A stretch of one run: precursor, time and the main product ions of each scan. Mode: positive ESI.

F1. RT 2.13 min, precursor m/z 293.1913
81.070: 8; 85.063: 9; 102.088: 33; 123.116: 38; 138.065: 5; 145.050: 12; 153.073: 6; 193.076: 6; 193.140: 89; 202.109: 50; 203.111: 16; 209.080: 8; 221.037: 7; 258.073: 9; 262.088: 6; 271.055: 5; 271.287: 7; 293.192: 100

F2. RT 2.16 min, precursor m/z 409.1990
149.069: 4; 186.059: 5; 216.058: 5; 221.040: 5; 233.081: 6; 251.114: 4; 274.171: 5; 277.075: 5; 278.164: 8; 282.049: 4; 291.110: 4; 305.845: 5; 321.036: 6; 365.134: 5; 389.693: 6; 391.192: 15; 407.215: 4; 409.204: 100

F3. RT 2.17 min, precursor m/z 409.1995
177.012: 5; 179.003: 4; 197.022: 5; 197.119: 5; 249.044: 4; 249.121: 5; 255.128: 5; 257.097: 6; 265.070: 4; 296.106: 8; 305.086: 6; 338.128: 5; 353.074: 4; 382.166: 5; 387.057: 4; 391.145: 4; 391.193: 24; 409.204: 100

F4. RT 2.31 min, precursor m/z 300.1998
85.065: 9; 115.041: 11; 116.933: 6; 123.078: 7; 123.118: 15; 143.093: 16; 145.048: 13; 159.066: 9; 193.138: 62; 200.147: 15; 202.111: 23; 215.018: 7; 216.121: 37; 217.064: 7; 243.138: 6; 245.152: 11; 250.151: 17; 300.199: 100

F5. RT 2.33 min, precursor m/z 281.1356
90.984: 4; 107.089: 4; 121.102: 4; 127.110: 4; 131.000: 4; 155.102: 4; 181.086: 7; 199.082: 4; 214.038: 4; 229.118: 4; 233.071: 4; 238.055: 5; 258.917: 6; 263.122: 5; 265.140: 8; 271.060: 5; 279.115: 6; 281.136: 100

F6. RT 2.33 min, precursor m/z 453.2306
107.045: 5; 128.156: 6; 149.054: 4; 179.084: 5; 230.002: 4; 251.076: 5; 265.141: 8; 268.999: 4; 279.058: 6; 316.836: 5; 375.061: 4; 415.073: 4; 435.220: 43; 436.248: 6; 437.218: 6; 447.125: 5; 450.737: 5; 453.233: 100

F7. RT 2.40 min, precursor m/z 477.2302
155.000: 2; 193.082: 2; 197.076: 3; 205.050: 3; 213.043: 3; 227.063: 2; 233.077: 3; 262.130: 2; 264.099: 2; 267.161: 8; 337.105: 12; 337.157: 2; 371.108: 2; 389.123: 2; 407.372: 3; 419.103: 2; 432.107: 2; 477.229: 100

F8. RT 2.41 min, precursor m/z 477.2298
137.065: 5; 164.982: 5; 167.069: 6; 177.137: 6; 183.034: 5; 216.122: 5; 229.100: 6; 232.077: 5; 239.127: 23; 313.103: 7; 337.104: 24; 361.089: 5; 365.159: 6; 373.122: 6; 401.119: 6; 452.905: 6; 475.155: 7; 477.231: 100

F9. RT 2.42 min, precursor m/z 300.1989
81.073: 4; 102.091: 31; 115.037: 5; 123.117: 39; 137.061: 4; 145.049: 10; 159.067: 8; 193.139: 95; 194.140: 8; 202.107: 29; 203.109: 4; 206.149: 4; 216.124: 22; 234.180: 8; 242.135: 6; 250.153: 8; 281.086: 10; 300.200: 100

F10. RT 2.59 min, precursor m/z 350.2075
111.083: 7; 123.114: 21; 143.094: 63; 145.050: 13; 159.064: 12; 184.127: 12; 202.111: 39; 213.030: 9; 216.125: 44; 243.146: 35; 245.155: 18; 250.151: 57; 251.161: 17; 315.145: 7; 320.074: 7; 320.100: 13; 329.109: 7; 350.206: 100

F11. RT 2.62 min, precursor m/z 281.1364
126.064: 8; 139.039: 5; 147.039: 4; 149.058: 3; 151.054: 4; 165.086: 9; 171.038: 4; 174.092: 4; 177.052: 3; 190.100: 3; 194.095: 4; 197.059: 4; 225.115: 3; 236.125: 4; 247.041: 4; 251.122: 9; 265.141: 4; 281.137: 100

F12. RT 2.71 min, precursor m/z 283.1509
80.024: 8; 123.042: 61; 124.043: 9; 133.097: 5; 163.114: 6; 166.097: 8; 167.066: 14; 181.061: 5; 183.097: 5; 197.010: 6; 197.057: 7; 213.080: 5; 225.108: 19; 251.128: 18; 265.146: 8; 277.092: 7; 281.134: 12; 283.151: 100

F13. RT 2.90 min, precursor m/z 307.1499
131.062: 4; 140.984: 5; 150.059: 4; 192.069: 4; 203.058: 8; 203.096: 5; 217.082: 5; 235.107: 6; 238.014: 5; 241.100: 5; 243.065: 6; 252.079: 7; 277.196: 7; 283.086: 6; 284.069: 6; 292.150: 5; 305.138: 15; 307.154: 100

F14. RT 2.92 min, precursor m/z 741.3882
181.051: 1; 205.086: 1; 235.097: 1; 305.162: 1; 329.153: 1; 337.104: 1; 407.126: 1; 437.204: 1; 443.062: 1; 528.295: 1; 548.648: 1; 560.681: 1; 596.138: 1; 627.240: 1; 720.419: 1; 738.435: 1; 739.418: 1; 741.389: 100

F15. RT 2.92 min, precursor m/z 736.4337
89.061: 10; 99.043: 8; 131.068: 9; 133.089: 13; 155.066: 10; 177.112: 8; 181.047: 8; 199.092: 8; 215.999: 8; 235.098: 10; 243.124: 8; 348.056: 7; 351.955: 8; 510.187: 9; 568.643: 8; 719.419: 30; 720.409: 15; 736.438: 100

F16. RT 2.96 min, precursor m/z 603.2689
227.059: 15; 245.070: 33; 246.074: 4; 263.079: 34; 264.082: 5; 415.164: 100; 416.165: 19; 433.176: 6

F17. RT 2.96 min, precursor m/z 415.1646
129.051: 5; 133.085: 5; 173.057: 4; 189.044: 6; 209.046: 14; 227.060: 16; 245.070: 58; 246.077: 7; 247.082: 5; 263.080: 71; 264.089: 7; 281.089: 6; 281.116: 5; 288.124: 10; 319.130: 4; 396.253: 4; 413.228: 8; 415.164: 100

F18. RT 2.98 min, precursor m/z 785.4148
99.044: 1; 218.074: 1; 327.158: 1; 337.106: 1; 351.164: 1; 370.705: 1; 395.204: 2; 445.180: 7; 446.184: 2; 467.236: 1; 599.223: 1; 599.275: 5; 675.597: 1; 737.462: 1; 764.433: 1; 781.481: 1; 782.461: 2; 785.415: 100

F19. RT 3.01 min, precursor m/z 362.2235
80.054: 16; 89.060: 100; 90.063: 7; 95.051: 7; 102.066: 16; 107.053: 5; 124.081: 21; 133.086: 80; 134.092: 6; 146.095: 14; 149.058: 6; 155.100: 26; 163.073: 28; 177.113: 35; 199.126: 8; 221.141: 10; 252.009: 6; 283.181: 10

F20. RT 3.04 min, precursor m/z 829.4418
89.057: 3; 163.072: 3; 176.978: 3; 191.069: 3; 204.008: 3; 334.052: 3; 337.107: 3; 396.934: 3; 501.202: 3; 502.225: 3; 517.172: 3; 545.201: 3; 546.660: 3; 555.692: 3; 806.778: 4; 814.311: 3; 825.490: 4; 829.443: 100

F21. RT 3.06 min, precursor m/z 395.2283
87.047: 6; 89.060: 100; 133.086: 65; 144.077: 20; 155.098: 7; 166.090: 28; 177.113: 30; 188.102: 29; 199.129: 11; 210.115: 22; 221.136: 18; 232.126: 7; 262.155: 7; 324.110: 6; 325.161: 5; 384.240: 5; 384.737: 5; 393.207: 11

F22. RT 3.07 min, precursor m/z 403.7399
89.060: 100; 102.070: 15; 133.085: 81; 144.080: 22; 149.056: 17; 163.074: 40; 166.089: 45; 177.116: 14; 189.038: 13; 232.133: 17; 233.081: 20; 233.117: 19; 251.080: 16; 254.148: 19; 314.113: 14; 369.120: 15; 370.132: 38; 395.227: 46

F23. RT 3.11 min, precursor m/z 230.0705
77.039: 4; 105.033: 50; 106.036: 8; 145.017: 2; 149.060: 16; 150.062: 11; 160.991: 5; 163.026: 6; 179.001: 12; 181.038: 5; 197.012: 24; 207.052: 9; 212.100: 3; 215.024: 25; 216.027: 4; 225.064: 6; 230.071: 100

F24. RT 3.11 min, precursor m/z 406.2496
80.055: 35; 87.043: 6; 89.059: 100; 102.069: 26; 124.082: 10; 131.067: 6; 133.085: 88; 133.171: 7; 134.092: 5; 142.095: 7; 149.061: 8; 155.099: 31; 163.074: 8; 175.100: 10; 177.112: 68; 199.125: 13; 221.141: 9; 302.103: 6

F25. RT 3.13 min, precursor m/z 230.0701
95.047: 2; 105.033: 52; 106.036: 7; 145.017: 4; 149.059: 18; 150.063: 14; 160.991: 6; 163.027: 7; 179.001: 13; 181.039: 7; 197.012: 20; 198.014: 2; 207.054: 8; 212.101: 3; 215.023: 29; 225.064: 7; 230.071: 100

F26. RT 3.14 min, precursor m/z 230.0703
105.033: 43; 106.036: 6; 149.059: 9; 150.063: 11; 160.990: 6; 163.029: 4; 179.002: 11; 181.038: 4; 197.013: 18; 198.017: 2; 207.054: 7; 212.097: 2; 215.023: 26; 216.024: 2; 225.063: 5; 230.071: 100

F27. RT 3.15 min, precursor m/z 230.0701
105.033: 46; 106.036: 7; 117.000: 2; 149.059: 15; 150.062: 14; 151.063: 3; 160.990: 5; 163.027: 4; 179.000: 11; 181.039: 3; 197.013: 22; 198.019: 2; 207.053: 9; 212.101: 4; 215.022: 28; 216.024: 2; 225.063: 5; 230.070: 100

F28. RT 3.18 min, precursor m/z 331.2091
149.059: 61; 230.076: 6; 329.191: 8; 331.210: 100

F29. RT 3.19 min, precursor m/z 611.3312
87.041: 3; 89.059: 9; 133.085: 8; 177.112: 8; 207.053: 4; 338.198: 3; 393.212: 5; 415.252: 3; 481.266: 4; 600.332: 14; 600.843: 13; 601.340: 5; 608.229: 3; 608.319: 37; 608.818: 25; 609.321: 12; 609.816: 3; 611.326: 100

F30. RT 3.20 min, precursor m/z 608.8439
87.043: 11; 89.058: 19; 131.069: 10; 133.085: 29; 177.110: 21; 233.072: 10; 283.145: 10; 327.171: 11; 343.166: 11; 349.185: 11; 371.199: 10; 399.071: 12; 437.221: 10; 589.851: 11; 600.337: 100; 600.837: 36; 601.336: 20; 606.298: 11

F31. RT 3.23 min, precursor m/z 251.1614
95.061: 2; 97.064: 2; 124.086: 2; 131.073: 2; 155.107: 2; 158.062: 1; 173.131: 1; 177.085: 1; 182.142: 2; 185.081: 1; 214.131: 2; 216.100: 1; 217.153: 2; 227.100: 2; 234.151: 2; 235.132: 2; 247.079: 2; 251.162: 100

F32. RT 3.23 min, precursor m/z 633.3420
89.060: 12; 133.085: 12; 272.153: 3; 305.156: 3; 343.167: 5; 344.175: 13; 345.183: 3; 349.179: 3; 393.221: 5; 481.265: 3; 565.295: 3; 622.349: 17; 622.861: 9; 623.353: 7; 630.330: 39; 630.837: 24; 631.351: 8; 633.341: 100

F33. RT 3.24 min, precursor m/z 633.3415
87.042: 5; 89.059: 16; 133.085: 22; 177.114: 16; 215.025: 5; 331.178: 6; 337.103: 5; 344.165: 4; 437.232: 4; 481.261: 6; 525.290: 4; 622.350: 16; 622.854: 11; 623.351: 6; 630.330: 28; 630.834: 26; 631.342: 13; 633.339: 100

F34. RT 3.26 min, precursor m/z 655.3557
87.044: 3; 89.058: 7; 133.086: 10; 177.112: 9; 278.096: 3; 305.153: 3; 337.107: 13; 338.107: 15; 339.110: 3; 349.178: 6; 393.202: 4; 644.362: 17; 644.866: 13; 645.364: 7; 652.347: 35; 652.861: 19; 653.361: 13; 655.354: 100

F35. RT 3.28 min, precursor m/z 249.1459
105.033: 5; 105.069: 9; 106.034: 5; 123.078: 7; 129.047: 4; 145.019: 5; 149.011: 5; 155.052: 6; 178.998: 6; 192.092: 6; 197.007: 10; 207.133: 6; 212.084: 5; 217.054: 9; 219.076: 6; 220.096: 4; 231.179: 8; 249.146: 100

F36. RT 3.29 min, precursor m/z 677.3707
89.059: 9; 133.084: 10; 177.113: 5; 277.093: 4; 337.103: 7; 365.136: 15; 393.210: 6; 437.240: 3; 481.267: 4; 525.284: 3; 666.373: 19; 666.873: 10; 667.381: 4; 674.354: 29; 674.869: 24; 675.305: 4; 675.371: 11; 677.366: 100

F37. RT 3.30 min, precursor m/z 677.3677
89.058: 9; 133.085: 18; 177.110: 10; 233.074: 3; 277.099: 3; 305.160: 4; 337.105: 16; 338.193: 3; 365.138: 23; 366.138: 7; 569.327: 3; 666.375: 18; 666.875: 11; 667.374: 11; 674.357: 26; 674.871: 26; 675.367: 11; 677.367: 100

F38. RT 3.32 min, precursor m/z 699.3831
89.057: 9; 133.084: 13; 155.068: 2; 177.112: 7; 181.055: 2; 233.068: 3; 287.151: 2; 305.156: 4; 379.219: 2; 393.206: 3; 437.233: 4; 688.389: 20; 688.885: 9; 689.392: 3; 696.373: 23; 696.887: 26; 697.390: 13; 699.380: 100

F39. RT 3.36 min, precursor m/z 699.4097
89.059: 84; 133.086: 100; 177.112: 29; 181.046: 14; 181.071: 15; 221.141: 14; 283.176: 14; 327.201: 18; 437.240: 26; 459.283: 13; 688.385: 17; 688.866: 15; 696.359: 21; 696.876: 31; 697.249: 14; 697.378: 15; 697.410: 19; 697.902: 16

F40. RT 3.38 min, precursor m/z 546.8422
89.059: 24; 133.086: 16; 144.080: 5; 166.091: 9; 177.113: 18; 210.115: 5; 221.139: 6; 233.079: 13; 337.105: 100; 338.110: 21; 546.841: 4

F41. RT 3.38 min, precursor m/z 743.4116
89.060: 8; 133.083: 7; 177.112: 6; 277.095: 3; 305.160: 4; 337.102: 6; 393.218: 3; 437.234: 3; 479.261: 4; 481.262: 8; 569.304: 3; 732.412: 21; 732.919: 11; 740.392: 20; 740.912: 36; 741.428: 33; 741.910: 5; 743.409: 100

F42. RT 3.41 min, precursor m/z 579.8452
89.060: 54; 133.084: 50; 144.079: 22; 177.115: 49; 188.099: 43; 232.130: 28; 254.142: 35; 265.148: 20; 267.159: 38; 276.160: 23; 337.106: 50; 568.860: 24; 569.350: 24; 571.334: 88; 571.838: 39; 572.342: 23; 577.864: 23; 579.850: 100

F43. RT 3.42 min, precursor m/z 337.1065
123.078: 1; 130.986: 1; 136.078: 2; 137.094: 1; 195.086: 1; 210.113: 11; 211.119: 3; 213.120: 1; 233.164: 1; 247.085: 1; 251.085: 1; 265.104: 1; 293.087: 1; 321.211: 1; 335.147: 1; 335.193: 1; 335.383: 1; 337.104: 100

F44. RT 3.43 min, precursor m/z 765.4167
81.035: 5; 89.060: 16; 131.069: 5; 133.087: 21; 222.152: 4; 233.069: 6; 331.172: 4; 507.316: 5; 602.876: 5; 754.429: 17; 754.929: 11; 755.433: 14; 755.830: 5; 762.407: 20; 762.924: 32; 763.403: 16; 763.443: 27; 765.421: 100

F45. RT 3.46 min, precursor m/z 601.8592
87.043: 19; 89.058: 59; 133.086: 42; 139.076: 12; 177.114: 28; 199.126: 16; 221.136: 17; 265.165: 11; 289.104: 19; 337.117: 14; 344.410: 12; 407.065: 25; 582.853: 15; 590.874: 29; 591.372: 12; 593.354: 30; 599.891: 13; 601.855: 100

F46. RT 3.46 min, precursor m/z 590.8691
133.084: 6; 166.086: 4; 180.102: 5; 211.123: 8; 212.129: 4; 225.137: 8; 270.136: 6; 271.139: 7; 283.144: 4; 285.159: 16; 286.162: 5; 343.166: 89; 344.171: 100; 345.177: 20; 468.247: 12; 469.258: 10; 470.258: 5

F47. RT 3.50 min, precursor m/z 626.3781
87.044: 22; 89.059: 32; 131.073: 18; 133.086: 100; 151.040: 17; 155.100: 18; 177.112: 95; 180.099: 17; 199.123: 16; 221.136: 29; 243.150: 36; 265.167: 15; 344.177: 26; 468.253: 19; 593.346: 19; 623.344: 17; 623.872: 32; 624.375: 43

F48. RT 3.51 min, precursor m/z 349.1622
149.059: 7; 156.042: 5; 163.109: 8; 166.023: 6; 180.074: 5; 188.125: 6; 205.127: 6; 233.130: 6; 249.175: 7; 259.140: 6; 261.120: 7; 296.224: 5; 301.117: 8; 305.284: 5; 326.656: 6; 347.134: 5; 347.190: 16; 349.162: 100

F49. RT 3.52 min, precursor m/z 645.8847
89.059: 41; 102.069: 17; 117.090: 13; 133.085: 51; 149.060: 25; 163.077: 12; 166.088: 23; 177.112: 27; 221.137: 28; 232.126: 14; 285.107: 12; 323.188: 14; 335.182: 15; 337.103: 100; 635.398: 13; 637.346: 16; 637.378: 17; 645.892: 86

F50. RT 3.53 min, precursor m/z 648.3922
89.060: 17; 133.085: 26; 149.062: 5; 177.111: 13; 199.129: 13; 221.140: 6; 243.156: 8; 337.104: 100; 338.110: 17; 645.891: 4

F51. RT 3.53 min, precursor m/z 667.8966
89.058: 20; 131.073: 19; 133.084: 29; 144.077: 15; 177.110: 59; 221.138: 13; 254.147: 29; 276.156: 19; 298.166: 14; 350.161: 16; 656.880: 19; 657.401: 16; 659.395: 23; 659.884: 32; 660.384: 19; 665.428: 27; 665.933: 26; 667.903: 100

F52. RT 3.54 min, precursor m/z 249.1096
101.059: 3; 110.884: 4; 113.087: 4; 166.977: 5; 186.089: 4; 188.985: 3; 195.118: 4; 198.073: 3; 202.124: 3; 203.180: 4; 215.020: 3; 219.065: 4; 226.049: 4; 228.079: 4; 231.143: 4; 233.085: 3; 233.951: 5; 249.113: 100

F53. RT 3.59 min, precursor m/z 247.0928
79.059: 6; 92.015: 10; 95.081: 6; 109.025: 6; 143.084: 7; 163.011: 6; 179.107: 4; 183.084: 4; 193.099: 6; 200.090: 8; 203.067: 4; 205.039: 4; 209.076: 4; 211.025: 6; 213.067: 4; 226.085: 6; 236.099: 6; 247.094: 100

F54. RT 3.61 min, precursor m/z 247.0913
95.052: 5; 95.085: 12; 107.082: 5; 119.051: 4; 133.029: 4; 134.060: 6; 138.983: 5; 169.119: 4; 187.149: 5; 201.136: 9; 202.119: 5; 222.113: 4; 223.093: 5; 227.110: 6; 232.130: 10; 233.038: 4; 240.120: 5; 247.094: 100

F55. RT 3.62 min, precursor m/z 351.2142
83.086: 1; 100.045: 1; 149.062: 1; 153.980: 1; 181.100: 1; 195.094: 1; 195.114: 1; 197.012: 1; 238.113: 1; 240.788: 1; 247.083: 1; 249.127: 1; 288.119: 1; 327.656: 1; 333.210: 2; 349.164: 12; 349.202: 13; 351.213: 100

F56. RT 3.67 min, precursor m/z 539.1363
89.059: 8; 137.061: 11; 166.084: 9; 180.105: 15; 196.096: 100; 197.102: 10; 210.113: 10; 283.095: 5; 303.168: 11; 313.096: 5; 321.184: 27; 334.082: 7; 412.034: 9; 432.667: 7; 536.327: 11; 537.278: 10; 537.317: 11; 537.361: 7

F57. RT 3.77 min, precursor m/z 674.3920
95.048: 5; 137.059: 6; 149.062: 4; 163.077: 5; 257.130: 8; 287.108: 4; 293.146: 7; 335.220: 4; 337.104: 7; 343.159: 12; 365.136: 38; 400.261: 5; 424.224: 24; 425.231: 8; 549.307: 18; 550.303: 7; 672.370: 7; 674.392: 100

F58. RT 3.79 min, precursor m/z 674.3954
131.083: 9; 149.056: 12; 163.079: 10; 264.128: 10; 301.146: 9; 329.102: 9; 337.106: 30; 342.153: 11; 356.123: 11; 365.134: 78; 424.230: 24; 463.148: 9; 481.040: 13; 549.309: 27; 550.308: 9; 671.327: 10; 672.353: 11; 674.391: 100

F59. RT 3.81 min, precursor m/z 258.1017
105.033: 20; 106.037: 7; 145.106: 5; 160.993: 8; 163.078: 23; 164.076: 24; 179.000: 15; 197.011: 11; 203.054: 6; 213.130: 5; 215.031: 5; 222.102: 5; 227.156: 5; 229.080: 6; 237.083: 5; 238.086: 10; 243.246: 5; 258.102: 100

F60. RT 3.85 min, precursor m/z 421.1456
137.091: 1; 149.018: 1; 155.082: 1; 181.043: 1; 188.144: 1; 193.117: 1; 215.152: 1; 225.139: 2; 239.089: 1; 250.171: 1; 251.139: 1; 299.114: 2; 306.148: 1; 401.246: 2; 403.292: 1; 419.200: 4; 419.236: 8; 421.147: 100

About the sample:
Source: Homo sapiens
MS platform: maXis
Preparation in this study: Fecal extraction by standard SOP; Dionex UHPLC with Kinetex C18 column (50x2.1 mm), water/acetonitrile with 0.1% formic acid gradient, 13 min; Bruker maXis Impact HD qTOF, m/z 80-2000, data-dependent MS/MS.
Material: feces
Dataset: Danone fermentation study
Tags: fecal, fermentation, fermented foods
